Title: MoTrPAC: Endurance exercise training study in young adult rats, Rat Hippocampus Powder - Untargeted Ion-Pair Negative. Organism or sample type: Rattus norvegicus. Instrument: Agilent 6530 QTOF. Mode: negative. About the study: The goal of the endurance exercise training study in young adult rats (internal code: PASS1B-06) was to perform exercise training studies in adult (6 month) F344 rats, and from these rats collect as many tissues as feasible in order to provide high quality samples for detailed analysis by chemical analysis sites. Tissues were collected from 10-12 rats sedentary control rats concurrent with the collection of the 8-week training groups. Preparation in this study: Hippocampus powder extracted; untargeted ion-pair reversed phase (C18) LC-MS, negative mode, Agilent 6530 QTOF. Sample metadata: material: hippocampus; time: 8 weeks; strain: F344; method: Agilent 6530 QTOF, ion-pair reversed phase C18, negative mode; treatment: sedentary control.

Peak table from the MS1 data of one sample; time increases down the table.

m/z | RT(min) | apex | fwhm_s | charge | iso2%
364.209 | 15.66 | 2.3e3 | 7 | - | -
361.236 | 15.66 | 2.0e3 | 6 | - | -
634.338 | 15.66 | 1.6e3 | 9 | - | -
446.211 | 15.66 | 1.3e3 | 3 | - | -
495.300 | 15.66 | 1.3e3 | 25 | - | -
869.562 | 15.66 | 1.2e3 | 29 | - | -
971.644 | 15.66 | 1.1e3 | 4 | - | -
1036.624 | 15.66 | 1.1e3 | 10 | - | -
870.539 | 15.66 | 1.0e3 | 10 | - | -
1057.141 | 15.68 | 4.8e3 | 9 | 1 | 15
537.320 | 15.68 | 1.6e3 | 6 | - | -
711.283 | 15.68 | 1.6e3 | 8 | - | -
402.298 | 15.68 | 1.2e3 | 28 | - | -
443.241 | 15.68 | 9.7e2 | 6 | - | -
1080.653 | 15.68 | 9.6e2 | 14 | - | -
370.296 | 15.68 | 9.4e2 | 5 | - | -
564.366 | 15.70 | 3.2e3 | 8 | 1 | -
438.297 | 15.70 | 1.4e3 | 5 | - | -
665.343 | 15.70 | 1.0e3 | 4 | - | -
650.366 | 15.70 | 1.0e3 | 14 | - | -
554.007 | 15.70 | 9.5e2 | 26 | - | -
567.342 | 15.71 | 4.7e3 | 10 | - | -
998.165 | 15.71 | 2.7e3 | 6 | 1 | -
576.374 | 15.71 | 1.1e3 | 28 | - | -
822.274 | 15.71 | 1.0e3 | 8 | - | -
622.371 | 15.71 | 1.0e3 | 8 | - | -
626.347 | 15.73 | 5.0e3 | 6 | 1 | -
465.308 | 15.73 | 1.3e3 | 9 | - | -
384.312 | 15.73 | 1.1e3 | 7 | - | -
736.430 | 15.73 | 9.9e2 | 8 | - | -
627.432 | 15.75 | 2.7e3 | 7 | 1 | -
621.334 | 15.75 | 9.6e2 | 8 | - | -
952.402 | 15.76 | 2.4e3 | 8 | 1 | -
805.438 | 15.78 | 3.2e3 | 6 | 1 | -
540.366 | 15.78 | 2.9e3 | 10 | 1 | -
664.382 | 15.78 | 1.5e3 | 7 | - | -
883.251 | 15.78 | 1.0e3 | 9 | - | -
713.295 | 15.78 | 9.9e2 | 12 | - | -
840.285 | 15.80 | 3.7e3 | 8 | - | -
670.330 | 15.81 | 4.2e3 | 10 | - | -
415.307 | 15.81 | 3.1e3 | 7 | 1 | -
798.278 | 15.81 | 1.1e3 | 6 | - | -
465.319 | 15.83 | 1.3e3 | 15 | - | -
824.604 | 15.83 | 1.1e3 | 34 | - | -
868.064 | 15.85 | 1.8e3 | 10 | - | -
506.327 | 15.85 | 1.5e3 | 7 | - | -
953.042 | 15.85 | 1.5e3 | 20 | - | -
414.227 | 15.85 | 1.4e3 | 5 | - | -
666.402 | 15.85 | 9.7e2 | 11 | - | -
496.310 | 15.85 | 9.5e2 | 12 | - | -
810.480 | 15.85 | 9.5e2 | 9 | - | -
329.250 | 15.86 | 3.0e3 | 7 | - | -
1032.368 | 15.86 | 1.6e3 | 9 | 1 | -
596.358 | 15.86 | 1.4e3 | 9 | - | -
597.357 | 15.86 | 1.4e3 | 15 | - | -
433.332 | 15.86 | 1.1e3 | 8 | - | -
651.078 | 15.86 | 1.0e3 | 16 | - | -
729.595 | 15.86 | 9.9e2 | 30 | - | -
411.253 | 15.86 | 9.6e2 | 10 | - | -
698.426 | 15.86 | 9.5e2 | 7 | - | -
569.358 | 15.88 | 4.6e3 | 9 | 1 | -
877.498 | 15.88 | 1.5e3 | 6 | 1 | -
800.392 | 15.88 | 9.9e2 | 5 | - | -
1166.697 | 15.90 | 4.8e3 | 17 | - | -
566.383 | 15.90 | 2.6e3 | 9 | 1 | -
611.370 | 15.90 | 2.0e3 | 8 | - | -
701.400 | 15.90 | 1.6e3 | 8 | 1 | -
231.943 | 15.90 | 1.4e3 | 20 | - | -
824.296 | 15.90 | 1.2e3 | 7 | - | -
610.371 | 15.90 | 1.2e3 | 16 | - | -
305.249 | 15.91 | 3.3e3 | 5 | - | -
715.417 | 15.91 | 2.5e3 | 10 | 1 | -
755.446 | 15.91 | 1.6e3 | 8 | - | -
387.252 | 15.91 | 1.2e3 | 6 | - | -
908.535 | 15.91 | 9.5e2 | 11 | - | -
712.437 | 15.93 | 1.0e3 | 16 | - | -
390.226 | 15.93 | 9.9e2 | 13 | - | -
545.288 | 15.93 | 9.8e2 | 9 | - | -
552.352 | 15.95 | 3.1e3 | 8 | 1 | -
990.175 | 15.95 | 2.9e3 | 6 | 1 | -
574.332 | 15.95 | 2.9e3 | 7 | - | -
1075.154 | 15.95 | 2.6e3 | 5 | 1 | -
1160.130 | 15.95 | 2.3e3 | 6 | - | -
744.288 | 15.95 | 1.1e3 | 9 | - | -
562.314 | 15.96 | 4.8e3 | 6 | 1 | -
820.220 | 15.96 | 4.5e3 | 7 | 1 | -
905.196 | 15.96 | 3.6e3 | 6 | 1 | -
562.357 | 15.96 | 2.6e3 | 8 | 1 | -
349.242 | 15.96 | 2.3e3 | 6 | - | -
1150.695 | 15.96 | 2.2e3 | 7 | 1 | 36
1012.183 | 15.96 | 1.8e3 | 5 | 1 | -
644.318 | 15.96 | 1.5e3 | 6 | - | -
647.289 | 15.96 | 1.5e3 | 5 | - | -
983.607 | 15.96 | 1.2e3 | 4 | - | -
907.531 | 15.96 | 1.0e3 | 20 | - | -
868.570 | 15.96 | 9.6e2 | 9 | - | -
1106.671 | 15.98 | 3.3e3 | 6 | 1 | -
415.307 | 15.98 | 2.9e3 | 6 | - | -
543.308 | 15.98 | 1.5e3 | 8 | - | -
1103.696 | 15.98 | 1.4e3 | 7 | 1 | -
805.626 | 15.98 | 1.2e3 | 22 | - | -
1003.674 | 16.00 | 4.4e3 | 5 | 1 | -
1062.642 | 16.00 | 4.2e3 | 6 | 1 | -
749.358 | 16.00 | 2.4e3 | 10 | 1 | -
1059.667 | 16.00 | 2.3e3 | 6 | 1 | 45
1173.629 | 16.00 | 1.5e3 | 6 | 1 | -
437.269 | 16.00 | 1.4e3 | 6 | - | -
1089.652 | 16.00 | 1.4e3 | 7 | - | -
499.363 | 16.00 | 1.1e3 | 9 | - | -
834.337 | 16.00 | 1.1e3 | 10 | - | -
848.545 | 16.00 | 9.9e2 | 13 | - | -
835.550 | 16.00 | 9.9e2 | 6 | - | -
508.339 | 16.01 | 1.9e3 | 8 | 1 | -
1105.739 | 16.01 | 1.7e3 | 6 | 1 | -
1066.675 | 16.01 | 1.7e3 | 4 | - | -
746.383 | 16.01 | 1.5e3 | 8 | - | -
283.264 | 16.01 | 1.4e3 | 14 | - | -
504.217 | 16.03 | 3.5e3 | 9 | 1 | -
1015.642 | 16.03 | 2.7e3 | 8 | 1 | -
1022.647 | 16.03 | 1.4e3 | 7 | 1 | -
611.525 | 16.03 | 1.3e3 | 5 | - | -
831.361 | 16.03 | 9.7e2 | 10 | - | -
927.589 | 16.05 | 4.4e3 | 7 | 1 | 31
930.564 | 16.05 | 4.3e3 | 8 | 1 | 23
860.600 | 16.05 | 4.3e3 | 7 | 1 | -
863.575 | 16.05 | 4.1e3 | 7 | 1 | -
971.614 | 16.05 | 3.8e3 | 7 | 1 | -
752.332 | 16.05 | 2.3e3 | 10 | - | -
948.549 | 16.05 | 2.0e3 | 6 | 1 | -
923.864 | 16.05 | 1.8e3 | 7 | 1 | 43
586.530 | 16.05 | 1.8e3 | 7 | - | -
586.220 | 16.05 | 1.5e3 | 8 | - | -
589.196 | 16.05 | 1.1e3 | 10 | - | -
1167.835 | 16.05 | 1.0e3 | 5 | - | -
1051.517 | 16.05 | 1.0e3 | 16 | 1 | -
883.565 | 16.06 | 4.1e3 | 7 | 1 | 24
506.325 | 16.06 | 3.8e3 | 7 | - | -
618.433 | 16.06 | 3.7e3 | 6 | 1 | -
437.144 | 16.06 | 2.4e3 | 7 | - | -
975.641 | 16.06 | 2.3e3 | 5 | 1 | -
501.242 | 16.06 | 2.1e3 | 10 | 1 | -
837.309 | 16.06 | 1.8e3 | 8 | - | -
811.676 | 16.06 | 1.8e3 | 6 | 1 | -
143.992 | 16.06 | 1.8e3 | 16 | - | -
945.576 | 16.06 | 1.8e3 | 6 | 1 | -
1079.781 | 16.06 | 1.5e3 | 5 | 1 | -
697.461 | 16.06 | 1.5e3 | 6 | - | -
592.166 | 16.06 | 1.3e3 | 5 | - | -
1123.807 | 16.06 | 1.3e3 | 5 | 1 | -
1056.820 | 16.06 | 1.1e3 | 4 | - | -
886.542 | 16.08 | 3.8e3 | 7 | - | -
931.613 | 16.08 | 3.1e3 | 7 | 1 | -
425.188 | 16.08 | 3.0e3 | 7 | - | -
978.621 | 16.08 | 2.2e3 | 8 | 1 | -
700.434 | 16.08 | 1.8e3 | 7 | - | -
630.382 | 16.08 | 1.5e3 | 9 | - | -
781.324 | 16.08 | 1.3e3 | 13 | - | -
1035.757 | 16.08 | 1.2e3 | 4 | - | -
510.165 | 16.08 | 1.2e3 | 8 | - | -
839.539 | 16.10 | 3.6e3 | 7 | 1 | 24
934.594 | 16.10 | 2.6e3 | 7 | 1 | -
507.192 | 16.10 | 2.4e3 | 11 | - | -
842.512 | 16.10 | 2.2e3 | 7 | 1 | -
1181.198 | 16.10 | 1.9e3 | 14 | - | -
887.592 | 16.11 | 3.9e3 | 8 | 1 | -
890.573 | 16.11 | 2.5e3 | 8 | 1 | -
795.514 | 16.11 | 2.3e3 | 8 | 1 | -
1088.654 | 16.11 | 2.2e3 | 14 | 1 | -
866.301 | 16.11 | 1.6e3 | 9 | - | -
1132.685 | 16.11 | 1.1e3 | 9 | 1 | -
798.490 | 16.11 | 1.1e3 | 6 | - | -
843.567 | 16.13 | 4.1e3 | 6 | 1 | -
696.347 | 16.13 | 1.8e3 | 7 | - | -
751.486 | 16.13 | 1.3e3 | 5 | - | -
697.350 | 16.13 | 1.3e3 | 6 | - | -
1041.658 | 16.13 | 1.3e3 | 9 | - | -
1036.256 | 16.13 | 1.3e3 | 8 | - | -
951.278 | 16.13 | 1.1e3 | 11 | - | -
449.323 | 16.15 | 4.3e3 | 7 | 1 | -
1044.632 | 16.15 | 2.1e3 | 8 | 1 | -
846.541 | 16.15 | 1.6e3 | 7 | 1 | -
905.561 | 16.15 | 1.1e3 | 5 | - | -
799.543 | 16.16 | 3.0e3 | 7 | 1 | -
1000.605 | 16.16 | 2.3e3 | 9 | 1 | -
732.456 | 16.16 | 2.1e3 | 8 | 1 | -
997.632 | 16.16 | 1.7e3 | 6 | 1 | -
889.591 | 16.16 | 1.6e3 | 12 | - | -
881.498 | 16.16 | 1.0e3 | 20 | - | -
644.449 | 16.16 | 9.8e2 | 10 | - | -
416.242 | 16.18 | 4.5e3 | 7 | 1 | -
413.268 | 16.18 | 3.3e3 | 7 | 1 | -
956.582 | 16.18 | 2.1e3 | 9 | 1 | -
669.460 | 16.18 | 2.0e3 | 16 | - | -
611.544 | 16.18 | 1.8e3 | 9 | - | -
854.627 | 16.18 | 1.6e3 | 6 | - | -
1004.637 | 16.18 | 1.5e3 | 8 | 1 | -
886.603 | 16.18 | 1.5e3 | 8 | - | -
641.473 | 16.18 | 1.5e3 | 9 | 1 | -
609.485 | 16.18 | 1.3e3 | 6 | 1 | -
498.245 | 16.18 | 1.3e3 | 9 | - | -
